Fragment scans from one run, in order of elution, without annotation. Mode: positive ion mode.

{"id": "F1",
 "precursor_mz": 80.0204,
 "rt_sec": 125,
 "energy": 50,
 "mz": [42.0337, 62.0140, 63.9977, 64.9972, 65.0013, 80.0204],
 "intensity": [31, 49, 79, 55, 79, 100]}

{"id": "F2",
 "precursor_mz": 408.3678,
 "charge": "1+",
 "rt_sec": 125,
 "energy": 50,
 "mz": [59.3135, 73.2664, 79.7260, 89.0597, 100.3914, 119.9614, 130.2199, 204.4390],
 "intensity": [90, 93, 87, 86, 97, 96, 100, 95]}

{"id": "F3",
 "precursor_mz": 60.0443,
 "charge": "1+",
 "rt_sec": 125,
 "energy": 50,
 "mz": [42.0338, 43.0178, 60.0443],
 "intensity": [1, 31, 100]}

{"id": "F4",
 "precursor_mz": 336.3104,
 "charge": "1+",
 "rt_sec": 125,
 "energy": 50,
 "mz": [53.0944, 60.0324, 67.3957, 75.2549, 107.1018, 192.3626, 264.8513],
 "intensity": [97, 83, 100, 86, 93, 89, 98]}

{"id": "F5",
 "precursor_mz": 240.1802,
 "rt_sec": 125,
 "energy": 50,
 "mz": [64.7740, 89.0601, 94.6684, 173.2806, 207.9139, 236.5321],
 "intensity": [65, 100, 63, 68, 65, 71]}

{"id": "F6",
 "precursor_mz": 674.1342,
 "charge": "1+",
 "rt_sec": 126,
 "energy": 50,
 "mz": [251.0512, 497.1482, 498.1444, 521.1373, 557.1671, 616.1736],
 "intensity": [35, 41, 40, 41, 79, 100]}

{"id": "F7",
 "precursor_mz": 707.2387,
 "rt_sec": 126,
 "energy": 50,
 "mz": [112.7726, 150.6018, 174.7109, 177.2939, 200.1320, 233.2778, 376.8379],
 "intensity": [100, 83, 87, 94, 86, 95, 88]}

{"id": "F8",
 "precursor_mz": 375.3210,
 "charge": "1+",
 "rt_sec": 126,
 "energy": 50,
 "mz": [134.1588, 155.9283, 160.8083, 211.0381],
 "intensity": [77, 90, 93, 100]}

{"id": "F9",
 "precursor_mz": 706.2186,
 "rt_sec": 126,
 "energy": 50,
 "mz": [94.8112, 337.4450, 498.1497, 557.1637, 616.1755],
 "intensity": [35, 38, 43, 68, 100]}

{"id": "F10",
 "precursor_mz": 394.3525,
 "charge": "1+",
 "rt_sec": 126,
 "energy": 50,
 "mz": [103.9583, 134.0961, 176.9500, 203.7625, 244.9415, 264.1507, 287.2582],
 "intensity": [86, 88, 82, 67, 77, 100, 90]}

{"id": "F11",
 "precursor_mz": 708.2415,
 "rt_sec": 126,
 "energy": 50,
 "mz": [105.1445, 108.9479, 258.8251, 327.0793, 439.1999, 495.2660, 538.8193, 551.3313, 595.8979, 607.3837],
 "intensity": [34, 31, 35, 67, 38, 100, 32, 94, 43, 53]}

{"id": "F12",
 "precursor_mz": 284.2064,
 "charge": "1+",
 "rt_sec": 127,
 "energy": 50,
 "mz": [66.0966, 94.6619, 99.2696, 105.4231, 118.5342, 136.2213, 145.3306, 169.2309],
 "intensity": [98, 97, 90, 93, 94, 94, 100, 93]}

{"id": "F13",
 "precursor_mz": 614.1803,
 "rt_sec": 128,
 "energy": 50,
 "mz": [465.0992, 466.1093, 479.1160, 480.1272, 481.1311, 494.1413, 495.0542, 495.1465, 496.0612, 496.1543, 555.1675, 555.3260, 614.1805],
 "intensity": [3, 5, 4, 8, 17, 4, 2, 56, 3, 93, 91, 2, 100]}

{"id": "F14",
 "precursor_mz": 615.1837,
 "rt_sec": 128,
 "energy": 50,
 "mz": [480.1202, 481.1259, 482.1344, 483.1303, 487.8980, 495.1455, 496.1506, 497.1547, 498.1521, 555.1656, 556.1716, 557.1615, 615.1830],
 "intensity": [4, 8, 17, 7, 3, 9, 48, 66, 19, 5, 60, 16, 100]}

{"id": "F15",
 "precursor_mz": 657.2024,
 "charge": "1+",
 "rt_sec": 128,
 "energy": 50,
 "mz": [130.5353, 210.8856, 210.9101, 401.6108],
 "intensity": [82, 84, 87, 100]}

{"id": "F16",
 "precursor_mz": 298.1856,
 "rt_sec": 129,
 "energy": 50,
 "mz": [72.4753, 77.7660],
 "intensity": [100, 88]}

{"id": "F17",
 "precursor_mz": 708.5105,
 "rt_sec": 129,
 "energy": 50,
 "mz": [154.8736, 251.0481, 327.0779, 383.1428, 439.2020, 495.2682, 531.0399, 551.3223],
 "intensity": [41, 34, 97, 52, 76, 100, 36, 61]}

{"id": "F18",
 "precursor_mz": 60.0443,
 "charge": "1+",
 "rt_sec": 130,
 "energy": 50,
 "mz": [42.0337, 43.0178, 60.0443],
 "intensity": [1, 30, 100]}

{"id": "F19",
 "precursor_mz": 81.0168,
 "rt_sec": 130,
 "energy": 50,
 "mz": [63.0064, 64.0145, 65.9935, 81.0170],
 "intensity": [9, 3, 22, 100]}

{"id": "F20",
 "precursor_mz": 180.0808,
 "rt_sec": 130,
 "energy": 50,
 "mz": [46.9151, 47.1145, 50.3383, 52.6979, 54.3505, 94.2991, 173.3149, 180.0816],
 "intensity": [46, 44, 44, 46, 50, 41, 48, 100]}

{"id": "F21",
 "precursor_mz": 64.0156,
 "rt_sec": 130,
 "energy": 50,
 "mz": [40.2947, 45.6997, 53.4802, 54.7086],
 "intensity": [85, 94, 100, 90]}

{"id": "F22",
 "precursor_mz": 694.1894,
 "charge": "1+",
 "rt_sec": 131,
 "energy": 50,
 "mz": [497.1463, 498.1510, 557.1611, 616.1737],
 "intensity": [37, 48, 79, 100]}

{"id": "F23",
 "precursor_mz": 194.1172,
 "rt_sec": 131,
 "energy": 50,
 "mz": [58.0653, 107.0490, 135.0443, 162.9528, 194.1178],
 "intensity": [26, 36, 100, 17, 69]}

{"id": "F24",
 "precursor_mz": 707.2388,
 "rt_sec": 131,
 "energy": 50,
 "mz": [198.7765, 287.0642, 387.2286, 673.1670],
 "intensity": [77, 76, 81, 100]}

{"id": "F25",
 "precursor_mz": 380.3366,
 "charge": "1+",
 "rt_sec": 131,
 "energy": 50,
 "mz": [50.5503, 51.4924, 83.3704, 83.5801, 94.0448, 133.9919, 152.3409, 165.5910, 202.1984, 228.4285],
 "intensity": [72, 86, 69, 69, 74, 83, 75, 79, 71, 100]}

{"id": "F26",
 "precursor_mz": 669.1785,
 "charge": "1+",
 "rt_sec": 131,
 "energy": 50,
 "mz": [76.8082, 557.1643, 616.1724],
 "intensity": [45, 100, 85]}

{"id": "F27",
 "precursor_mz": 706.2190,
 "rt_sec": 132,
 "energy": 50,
 "mz": [135.1777, 345.3648, 345.8797, 442.0001, 498.1464, 549.0174, 557.1669, 616.1741],
 "intensity": [67, 60, 62, 61, 71, 73, 100, 69]}

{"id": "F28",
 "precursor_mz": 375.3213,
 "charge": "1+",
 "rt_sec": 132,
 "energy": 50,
 "mz": [73.0690, 94.2099, 218.7674, 275.1371],
 "intensity": [86, 100, 90, 86]}

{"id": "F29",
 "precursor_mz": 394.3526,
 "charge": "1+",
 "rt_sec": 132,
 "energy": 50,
 "mz": [89.0596, 93.1017, 96.1211, 133.0179, 134.0959, 258.2673, 323.2594],
 "intensity": [86, 80, 76, 99, 98, 75, 100]}

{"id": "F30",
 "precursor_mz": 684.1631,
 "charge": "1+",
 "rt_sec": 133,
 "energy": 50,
 "mz": [84.9055, 204.0459, 328.0696, 497.1455, 498.1546, 521.1392, 594.1713, 612.1850, 638.1599, 656.1734],
 "intensity": [13, 12, 12, 16, 22, 100, 52, 17, 15, 31]}

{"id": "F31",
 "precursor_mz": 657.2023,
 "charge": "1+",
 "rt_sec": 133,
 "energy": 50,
 "mz": [73.6091, 104.6608, 108.6169, 134.3856, 150.1118, 188.3620, 279.3492, 321.8810],
 "intensity": [89, 81, 100, 89, 97, 90, 85, 82]}

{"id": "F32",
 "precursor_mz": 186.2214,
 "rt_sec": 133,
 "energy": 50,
 "mz": [57.0698, 59.9693, 100.9672, 143.0022, 182.7837, 186.2229],
 "intensity": [91, 54, 100, 63, 49, 75]}

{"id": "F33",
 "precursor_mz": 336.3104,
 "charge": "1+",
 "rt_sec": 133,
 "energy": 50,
 "mz": [64.6016, 64.6916, 66.2521, 83.3380],
 "intensity": [89, 86, 88, 100]}

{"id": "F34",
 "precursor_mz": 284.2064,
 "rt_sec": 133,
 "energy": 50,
 "mz": [52.1535, 145.0082, 150.4534, 195.9584],
 "intensity": [93, 90, 91, 100]}

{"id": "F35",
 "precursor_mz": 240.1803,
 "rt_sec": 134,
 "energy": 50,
 "mz": [55.9029, 63.2871, 74.1728, 76.3887, 115.4541],
 "intensity": [100, 98, 89, 96, 98]}

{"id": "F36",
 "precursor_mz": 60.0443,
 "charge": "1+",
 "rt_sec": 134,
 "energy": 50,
 "mz": [42.0338, 43.0178, 60.0443],
 "intensity": [1, 31, 100]}

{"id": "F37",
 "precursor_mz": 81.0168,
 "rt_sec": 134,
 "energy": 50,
 "mz": [63.0063, 65.9935, 68.0887, 81.0169],
 "intensity": [11, 18, 3, 100]}

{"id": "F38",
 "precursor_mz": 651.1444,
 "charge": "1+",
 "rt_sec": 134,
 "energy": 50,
 "mz": [481.1113, 482.1221, 483.1235, 497.1426, 498.1511, 541.1347, 542.1389, 556.1525, 557.1631, 592.1323, 600.1384, 615.1694, 616.1831, 651.1457],
 "intensity": [20, 30, 41, 49, 49, 25, 31, 11, 52, 15, 12, 100, 14, 23]}

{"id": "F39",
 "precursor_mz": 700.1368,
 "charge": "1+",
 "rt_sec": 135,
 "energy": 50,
 "mz": [74.2841, 95.1446, 116.1722, 200.2718, 558.1621],
 "intensity": [87, 79, 81, 83, 100]}

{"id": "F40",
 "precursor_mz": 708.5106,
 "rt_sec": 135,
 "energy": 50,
 "mz": [95.9045, 282.0677, 306.8031, 327.0788, 383.1406, 439.2066, 495.2659, 526.7563, 551.3287, 607.3893],
 "intensity": [32, 29, 30, 100, 80, 48, 100, 38, 72, 42]}

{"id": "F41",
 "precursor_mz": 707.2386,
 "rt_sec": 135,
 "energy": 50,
 "mz": [84.0998, 97.2475, 184.7994, 234.3588, 236.3783, 264.6930, 338.3911],
 "intensity": [87, 90, 89, 95, 96, 100, 91]}

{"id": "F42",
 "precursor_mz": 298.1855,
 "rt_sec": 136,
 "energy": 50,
 "mz": [55.9241, 87.0444, 111.0579, 136.0623, 237.0789],
 "intensity": [75, 98, 92, 100, 81]}

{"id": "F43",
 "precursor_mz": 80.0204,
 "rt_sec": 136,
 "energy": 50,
 "mz": [62.0142, 63.9975, 65.0011, 80.0204],
 "intensity": [49, 72, 60, 100]}

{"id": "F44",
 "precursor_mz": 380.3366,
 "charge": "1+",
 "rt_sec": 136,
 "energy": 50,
 "mz": [65.8436, 70.7633, 94.4797],
 "intensity": [84, 71, 100]}

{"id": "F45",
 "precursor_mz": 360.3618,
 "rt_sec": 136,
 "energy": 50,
 "mz": [50.7229, 74.1852, 91.0544, 94.5936, 102.5459, 133.2694, 260.8966, 360.3649],
 "intensity": [28, 25, 100, 42, 25, 31, 28, 67]}

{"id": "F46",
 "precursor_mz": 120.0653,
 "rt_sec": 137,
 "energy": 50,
 "mz": [58.0651, 60.9305, 74.0599, 120.0655],
 "intensity": [100, 21, 25, 71]}

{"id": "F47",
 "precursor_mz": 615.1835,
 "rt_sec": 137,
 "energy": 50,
 "mz": [481.1300, 482.1351, 483.1317, 495.1423, 496.1493, 497.1563, 498.1497, 555.1696, 556.1705, 557.1658, 574.2449, 615.1838],
 "intensity": [8, 16, 7, 8, 56, 83, 21, 5, 76, 25, 5, 100]}

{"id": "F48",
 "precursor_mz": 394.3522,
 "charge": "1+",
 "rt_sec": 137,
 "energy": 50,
 "mz": [89.0592, 134.0970, 168.1712, 184.0229, 276.8050, 322.6905, 394.3488],
 "intensity": [74, 65, 52, 54, 57, 62, 100]}

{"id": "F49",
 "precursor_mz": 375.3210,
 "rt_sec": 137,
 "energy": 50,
 "mz": [59.8592, 123.1014, 126.5832, 177.4293, 196.1628],
 "intensity": [99, 89, 96, 100, 97]}

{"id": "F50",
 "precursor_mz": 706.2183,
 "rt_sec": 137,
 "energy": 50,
 "mz": [78.6083, 81.6555, 557.1705, 616.1642],
 "intensity": [55, 50, 70, 100]}

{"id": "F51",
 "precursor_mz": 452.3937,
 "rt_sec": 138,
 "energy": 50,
 "mz": [62.6692, 89.0596, 136.1835, 274.5896],
 "intensity": [66, 100, 74, 71]}

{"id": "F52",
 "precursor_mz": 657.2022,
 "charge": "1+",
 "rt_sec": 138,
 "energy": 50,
 "mz": [91.2084, 113.8499, 115.7514, 182.5496, 234.2898, 398.3065],
 "intensity": [83, 88, 100, 90, 87, 90]}

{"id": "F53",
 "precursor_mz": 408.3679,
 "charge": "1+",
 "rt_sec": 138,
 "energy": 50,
 "mz": [53.8857, 61.3939, 83.7383, 139.3562, 144.4253, 196.6752, 349.5183],
 "intensity": [88, 88, 88, 82, 88, 92, 100]}

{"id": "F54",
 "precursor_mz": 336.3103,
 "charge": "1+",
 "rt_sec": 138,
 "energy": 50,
 "mz": [55.6771, 62.4531, 99.6576, 106.7408, 201.9639, 204.1993, 205.1002, 208.2725],
 "intensity": [90, 91, 82, 84, 100, 95, 90, 99]}

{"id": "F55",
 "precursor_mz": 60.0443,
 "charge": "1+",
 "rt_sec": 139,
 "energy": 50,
 "mz": [42.0337, 43.0178, 60.0443],
 "intensity": [1, 31, 100]}

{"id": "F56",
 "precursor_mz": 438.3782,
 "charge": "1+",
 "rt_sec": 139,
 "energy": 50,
 "mz": [89.0597, 121.1043, 304.1481, 334.2306],
 "intensity": [100, 56, 48, 59]}

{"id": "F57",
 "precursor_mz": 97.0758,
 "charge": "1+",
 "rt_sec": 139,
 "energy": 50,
 "mz": [43.7712, 97.0758],
 "intensity": [8, 100]}

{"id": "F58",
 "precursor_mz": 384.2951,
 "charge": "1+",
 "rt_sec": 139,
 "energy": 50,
 "mz": [59.0492, 112.9262, 155.9189, 265.9477],
 "intensity": [100, 77, 88, 89]}

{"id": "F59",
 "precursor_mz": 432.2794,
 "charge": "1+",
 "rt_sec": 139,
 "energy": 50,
 "mz": [54.1941, 62.0336, 78.4900, 83.0126, 88.8342, 96.0736, 188.6986],
 "intensity": [100, 86, 88, 74, 86, 78, 79]}

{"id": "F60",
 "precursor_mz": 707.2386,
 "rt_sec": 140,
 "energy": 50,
 "mz": [79.3075, 107.6012, 141.6371, 186.8571, 228.4327, 316.5202, 467.2589, 616.1776],
 "intensity": [65, 73, 75, 76, 100, 77, 70, 78]}

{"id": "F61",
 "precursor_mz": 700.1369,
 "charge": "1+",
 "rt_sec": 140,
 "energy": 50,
 "mz": [92.9113, 105.9036, 145.0044, 166.1928, 180.1072, 340.0482, 354.4281, 357.4037, 430.2538, 566.3555, 584.9296, 610.5934, 643.8501, 693.6976],
 "intensity": [86, 85, 89, 88, 85, 90, 87, 89, 90, 96, 98, 88, 93, 100]}

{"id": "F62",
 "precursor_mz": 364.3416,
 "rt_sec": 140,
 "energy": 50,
 "mz": [53.0523, 53.1369, 57.4228, 65.4177, 102.6504, 300.6448],
 "intensity": [82, 93, 84, 87, 88, 100]}

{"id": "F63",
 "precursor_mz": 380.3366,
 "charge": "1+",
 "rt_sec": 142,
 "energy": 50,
 "mz": [60.9281, 75.7107, 89.0595, 167.7025, 236.6879],
 "intensity": [85, 87, 92, 98, 100]}

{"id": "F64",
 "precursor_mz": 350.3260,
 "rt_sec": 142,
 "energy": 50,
 "mz": [50.7854, 57.8329, 58.6012, 63.2383, 119.3569, 121.6933, 124.2386],
 "intensity": [92, 91, 97, 95, 100, 98, 100]}

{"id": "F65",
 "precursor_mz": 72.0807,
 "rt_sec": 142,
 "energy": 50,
 "mz": [44.0495, 72.0808],
 "intensity": [26, 100]}

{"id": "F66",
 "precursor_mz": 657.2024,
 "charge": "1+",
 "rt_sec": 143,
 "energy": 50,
 "mz": [83.6920, 98.7142, 153.9445, 219.8734, 301.3935, 312.4706, 313.7355],
 "intensity": [84, 90, 100, 88, 93, 90, 87]}

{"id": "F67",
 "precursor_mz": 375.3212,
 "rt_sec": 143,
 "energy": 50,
 "mz": [54.1751, 59.1748, 70.1726, 83.6276, 84.8163, 94.1109],
 "intensity": [85, 93, 87, 88, 83, 100]}

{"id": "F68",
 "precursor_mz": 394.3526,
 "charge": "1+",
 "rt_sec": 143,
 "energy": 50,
 "mz": [54.2624, 59.4575, 68.2952, 78.6815, 99.9691, 228.4223, 296.3724],
 "intensity": [78, 72, 91, 76, 84, 100, 90]}

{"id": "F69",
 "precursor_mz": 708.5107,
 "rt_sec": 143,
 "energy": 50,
 "mz": [302.9812, 327.0788, 383.1432, 439.2034, 495.2664, 551.3279, 584.4425, 607.3917],
 "intensity": [21, 66, 29, 53, 100, 49, 26, 35]}

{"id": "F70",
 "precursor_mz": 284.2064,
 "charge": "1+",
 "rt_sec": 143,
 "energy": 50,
 "mz": [59.0595, 59.4715, 72.4956, 73.5502, 80.5784, 95.2867, 124.5778, 137.8988, 142.6009],
 "intensity": [85, 100, 79, 74, 79, 89, 91, 83, 85]}

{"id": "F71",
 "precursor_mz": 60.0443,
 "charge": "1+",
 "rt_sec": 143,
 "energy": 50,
 "mz": [42.0338, 43.0178, 60.0444],
 "intensity": [1, 31, 100]}

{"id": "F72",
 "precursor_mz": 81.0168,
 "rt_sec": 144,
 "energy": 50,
 "mz": [63.0064, 65.9935, 68.9202, 81.0170],
 "intensity": [10, 26, 4, 100]}

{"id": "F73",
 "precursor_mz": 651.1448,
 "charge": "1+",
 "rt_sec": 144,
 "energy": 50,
 "mz": [468.1012, 481.1134, 482.1192, 483.1277, 497.1436, 498.1475, 541.1328, 542.1410, 555.1481, 556.1554, 557.1625, 615.1674, 616.1752, 651.1467],
 "intensity": [11, 19, 25, 41, 56, 42, 17, 27, 12, 13, 55, 100, 11, 23]}

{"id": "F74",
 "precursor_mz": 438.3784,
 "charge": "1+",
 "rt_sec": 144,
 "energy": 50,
 "mz": [52.8631, 89.0598, 94.8622, 96.6990, 126.1510, 143.7756],
 "intensity": [64, 100, 71, 67, 71, 84]}

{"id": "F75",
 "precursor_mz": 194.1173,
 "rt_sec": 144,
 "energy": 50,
 "mz": [66.9538, 75.9674, 107.0482, 135.0444, 194.1168],
 "intensity": [15, 18, 21, 100, 75]}

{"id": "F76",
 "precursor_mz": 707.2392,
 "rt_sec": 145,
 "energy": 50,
 "mz": [75.0030, 110.9068, 204.5269, 317.4023, 663.9677],
 "intensity": [100, 73, 86, 76, 94]}

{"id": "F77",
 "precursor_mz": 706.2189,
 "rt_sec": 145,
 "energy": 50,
 "mz": [175.0204, 557.1616, 570.9483, 616.1760],
 "intensity": [49, 69, 41, 100]}

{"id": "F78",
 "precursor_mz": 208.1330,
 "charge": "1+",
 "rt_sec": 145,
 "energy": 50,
 "mz": [79.0547, 103.0543, 208.1350],
 "intensity": [82, 96, 100]}

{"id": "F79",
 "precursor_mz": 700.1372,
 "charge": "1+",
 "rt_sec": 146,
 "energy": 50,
 "mz": [74.6594, 214.3800, 403.7894, 499.6539, 586.6447],
 "intensity": [99, 86, 86, 95, 100]}

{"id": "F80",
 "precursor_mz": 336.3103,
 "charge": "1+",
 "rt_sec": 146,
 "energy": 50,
 "mz": [71.0609, 71.5350, 90.9319, 91.8285, 120.4955, 132.2457, 193.0026],
 "intensity": [94, 100, 98, 86, 78, 82, 97]}

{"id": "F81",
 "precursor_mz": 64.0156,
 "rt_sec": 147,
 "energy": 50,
 "mz": [40.2492, 40.8026, 43.3543, 44.1174, 47.8703, 52.8605],
 "intensity": [89, 82, 91, 87, 100, 93]}

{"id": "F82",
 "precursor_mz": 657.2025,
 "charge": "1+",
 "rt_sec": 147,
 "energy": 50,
 "mz": [83.4924, 116.0101, 496.9177, 578.6723],
 "intensity": [100, 85, 86, 84]}

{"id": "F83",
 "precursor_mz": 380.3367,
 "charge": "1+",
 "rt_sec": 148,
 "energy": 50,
 "mz": [69.9627, 70.0260, 136.9865, 228.0233],
 "intensity": [98, 90, 100, 97]}

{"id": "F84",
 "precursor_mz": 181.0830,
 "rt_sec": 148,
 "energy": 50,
 "mz": [57.9522, 59.9357, 73.9075, 161.1427],
 "intensity": [100, 94, 86, 100]}

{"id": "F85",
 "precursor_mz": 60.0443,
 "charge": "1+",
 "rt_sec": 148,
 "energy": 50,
 "mz": [42.0338, 43.0178, 60.0443],
 "intensity": [1, 29, 100]}

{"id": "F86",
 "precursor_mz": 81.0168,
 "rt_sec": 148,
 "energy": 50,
 "mz": [44.9167, 54.0340, 63.0063, 65.9936, 81.0169],
 "intensity": [5, 6, 13, 22, 100]}

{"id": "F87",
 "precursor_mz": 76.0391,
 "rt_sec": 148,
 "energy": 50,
 "mz": [47.4916, 76.0395],
 "intensity": [33, 100]}

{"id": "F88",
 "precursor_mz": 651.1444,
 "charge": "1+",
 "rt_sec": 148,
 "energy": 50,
 "mz": [169.9814, 443.7133, 468.1021, 482.1162, 483.1230, 497.1435, 498.1484, 541.1332, 542.1407, 556.1534, 557.1647, 592.1356, 615.1710, 651.1522],
 "intensity": [11, 11, 15, 19, 49, 39, 49, 29, 20, 15, 54, 11, 100, 17]}

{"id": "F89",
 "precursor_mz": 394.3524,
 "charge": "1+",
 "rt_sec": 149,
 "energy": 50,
 "mz": [59.1689, 147.9872, 325.5143, 394.3477],
 "intensity": [71, 59, 56, 100]}

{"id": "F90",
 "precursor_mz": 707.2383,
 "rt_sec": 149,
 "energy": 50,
 "mz": [93.0325, 94.0299, 169.9431, 428.3192, 690.1470],
 "intensity": [76, 100, 88, 93, 85]}

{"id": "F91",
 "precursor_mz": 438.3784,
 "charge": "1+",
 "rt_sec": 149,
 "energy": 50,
 "mz": [75.9695, 89.0598, 89.3442, 122.8352, 227.4129],
 "intensity": [60, 100, 59, 56, 57]}

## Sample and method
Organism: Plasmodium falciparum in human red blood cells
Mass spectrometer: Thermo Orbitrap Exploris 240
Strain: PfD7-GFP
Dose: 41 µM
Material: red blood cells
Health: infected
Time: 8 h
Sample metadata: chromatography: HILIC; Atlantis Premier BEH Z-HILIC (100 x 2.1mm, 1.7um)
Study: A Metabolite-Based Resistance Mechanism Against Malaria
